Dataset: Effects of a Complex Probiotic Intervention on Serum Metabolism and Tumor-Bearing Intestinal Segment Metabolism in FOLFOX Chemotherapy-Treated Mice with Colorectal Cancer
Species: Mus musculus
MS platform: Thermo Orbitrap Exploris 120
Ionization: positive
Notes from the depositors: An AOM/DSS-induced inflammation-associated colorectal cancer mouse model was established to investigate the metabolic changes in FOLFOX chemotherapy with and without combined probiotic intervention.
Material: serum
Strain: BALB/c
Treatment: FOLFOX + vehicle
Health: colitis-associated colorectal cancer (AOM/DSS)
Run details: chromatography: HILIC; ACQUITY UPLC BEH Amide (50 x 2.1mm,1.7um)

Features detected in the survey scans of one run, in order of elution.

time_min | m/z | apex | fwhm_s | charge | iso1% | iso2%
3.71 | 214.107 | 3.1e5 | 5 | - | - | -
3.71 | 527.143 | 2.4e5 | 6 | - | - | -
3.71 | 213.022 | 1.5e5 | 5 | - | - | -
3.71 | 375.099 | 1.3e5 | 5 | - | - | -
3.71 | 444.069 | 1.2e5 | 3 | - | - | -
3.71 | 381.074 | 1.1e5 | 3 | - | - | -
3.71 | 288.087 | 1.1e5 | 8 | - | - | -
3.71 | 275.277 | 7.5e4 | 17 | - | - | -
3.71 | 276.018 | 7.3e4 | 5 | - | - | -
3.71 | 337.143 | 7.0e4 | 10 | - | - | -
3.71 | 288.253 | 5.5e4 | 13 | - | - | -
3.71 | 123.092 | 4.8e4 | 13 | - | - | -
3.71 | 446.136 | 4.8e4 | 4 | - | - | -
3.71 | 327.078 | 4.7e4 | 15 | - | - | -
3.71 | 302.104 | 4.5e4 | 5 | - | - | -
3.71 | 127.087 | 4.4e4 | 14 | - | - | -
3.73 | 140.002 | 4.1e5 | 41 | - | - | -
3.73 | 100.076 | 3.9e5 | 4 | - | - | -
3.74 | 101.060 | 9.8e5 | 3 | - | - | -
3.74 | 464.117 | 3.9e5 | 4 | - | - | -
3.74 | 161.130 | 3.4e5 | 3 | - | - | -
3.74 | 616.194 | 2.1e5 | 3 | - | - | -
3.74 | 236.993 | 2.1e5 | 3 | - | - | -
3.74 | 247.128 | 1.5e5 | 7 | - | - | -
3.74 | 614.484 | 1.1e5 | 7 | - | - | -
3.74 | 98.975 | 8.9e4 | 35 | - | - | -
3.75 | 361.087 | 3.0e6 | 3 | - | - | -
3.75 | 705.246 | 2.9e6 | 3 | - | - | -
3.75 | 284.107 | 2.7e6 | 3 | - | - | -
3.75 | 336.087 | 2.7e6 | 3 | 1 | 10 | -
3.75 | 262.103 | 2.5e6 | 3 | - | - | -
3.75 | 404.131 | 2.2e6 | 3 | 1 | 17 | -
3.75 | 622.172 | 2.1e6 | 3 | - | - | -
3.75 | 386.120 | 1.6e6 | 3 | 1 | 14 | -
3.75 | 125.000 | 1.3e6 | 3 | - | - | -
3.75 | 283.110 | 7.5e5 | 3 | - | - | -
3.75 | 240.099 | 6.2e5 | 2 | - | - | -
3.75 | 124.997 | 4.2e5 | 3 | - | - | -
3.75 | 71.072 | 3.6e5 | 3 | - | - | -
3.75 | 344.073 | 3.4e5 | 3 | - | - | -
3.75 | 86.095 | 3.2e5 | 3 | - | - | -
3.75 | 98.985 | 2.9e5 | 3 | - | - | -
3.75 | 533.121 | 2.6e5 | 3 | - | - | -
3.75 | 685.203 | 2.2e5 | 3 | - | - | -
3.75 | 98.982 | 2.0e5 | 3 | - | - | -
3.75 | 616.227 | 1.9e5 | 3 | - | - | -
3.75 | 570.458 | 1.4e5 | 5 | - | - | -
3.75 | 256.263 | 1.4e5 | 5 | - | - | -
3.75 | 174.128 | 1.2e5 | 6 | - | - | -
3.75 | 584.473 | 1.2e5 | 5 | - | - | -
3.75 | 381.044 | 1.0e5 | 4 | - | - | -
3.75 | 482.108 | 9.5e4 | 3 | - | - | -
3.76 | 384.065 | 1.8e6 | 3 | - | - | -
3.76 | 483.187 | 1.5e6 | 3 | - | - | -
3.76 | 521.143 | 1.4e6 | 3 | - | - | -
3.76 | 432.222 | 1.0e6 | 5 | 1 | 12 | -
3.76 | 501.197 | 7.7e5 | 3 | - | - | -
3.76 | 426.113 | 6.4e5 | 3 | - | - | -
3.76 | 403.135 | 6.2e5 | 3 | - | - | -
3.76 | 440.061 | 4.7e5 | 3 | - | - | -
3.76 | 365.069 | 4.3e5 | 5 | - | - | -
3.76 | 385.124 | 4.3e5 | 3 | - | - | -
3.76 | 420.100 | 4.3e5 | 3 | - | - | -
3.76 | 360.125 | 3.7e5 | 4 | - | - | -
3.76 | 383.069 | 3.7e5 | 3 | - | - | -
3.76 | 86.097 | 2.9e5 | 6 | - | - | -
3.76 | 368.110 | 2.8e5 | 3 | - | - | -
3.76 | 225.100 | 2.5e5 | 4 | - | - | -
3.76 | 449.201 | 2.3e5 | 3 | - | - | -
3.76 | 318.077 | 2.2e5 | 3 | - | - | -
3.76 | 167.010 | 1.6e5 | 3 | - | - | -
3.76 | 198.974 | 1.4e5 | 3 | - | - | -
3.76 | 414.186 | 1.4e5 | 3 | - | - | -
3.76 | 611.186 | 1.1e5 | 6 | - | - | -
3.76 | 92.037 | 1.1e5 | 50 | - | - | -
3.76 | 208.181 | 1.0e5 | 6 | - | - | -
3.76 | 205.086 | 9.9e4 | 38 | - | - | -
3.76 | 526.432 | 9.7e4 | 25 | - | - | -
3.76 | 628.500 | 8.0e4 | 10 | - | - | -
3.76 | 758.222 | 7.5e4 | 13 | - | - | -
3.77 | 266.076 | 1.1e6 | 3 | - | - | -
3.77 | 276.144 | 9.5e5 | 2 | - | - | -
3.77 | 473.142 | 6.1e5 | 3 | - | - | -
3.77 | 400.196 | 5.9e5 | 3 | - | - | -
3.77 | 188.992 | 5.5e5 | 4 | - | - | -
3.77 | 189.123 | 5.0e5 | 3 | - | - | -
3.77 | 282.050 | 4.4e5 | 4 | - | - | -
3.77 | 244.096 | 1.8e5 | 3 | - | - | -
3.77 | 227.081 | 1.7e5 | 4 | - | - | -
3.77 | 400.116 | 1.2e5 | 4 | - | - | -
3.77 | 506.278 | 9.0e4 | 22 | - | - | -
3.77 | 540.447 | 8.1e4 | 28 | - | - | -
3.78 | 286.151 | 1.7e6 | 3 | - | - | -
3.78 | 416.117 | 5.5e5 | 4 | - | - | -
3.78 | 346.186 | 5.3e5 | 2 | - | - | -
3.78 | 147.082 | 2.1e5 | 11 | - | - | -
3.78 | 217.155 | 1.7e5 | 3 | - | - | -
3.78 | 184.980 | 1.5e5 | 4 | - | - | -
3.78 | 353.031 | 1.4e5 | 2 | - | - | -
3.78 | 203.150 | 1.3e5 | 19 | - | - | -
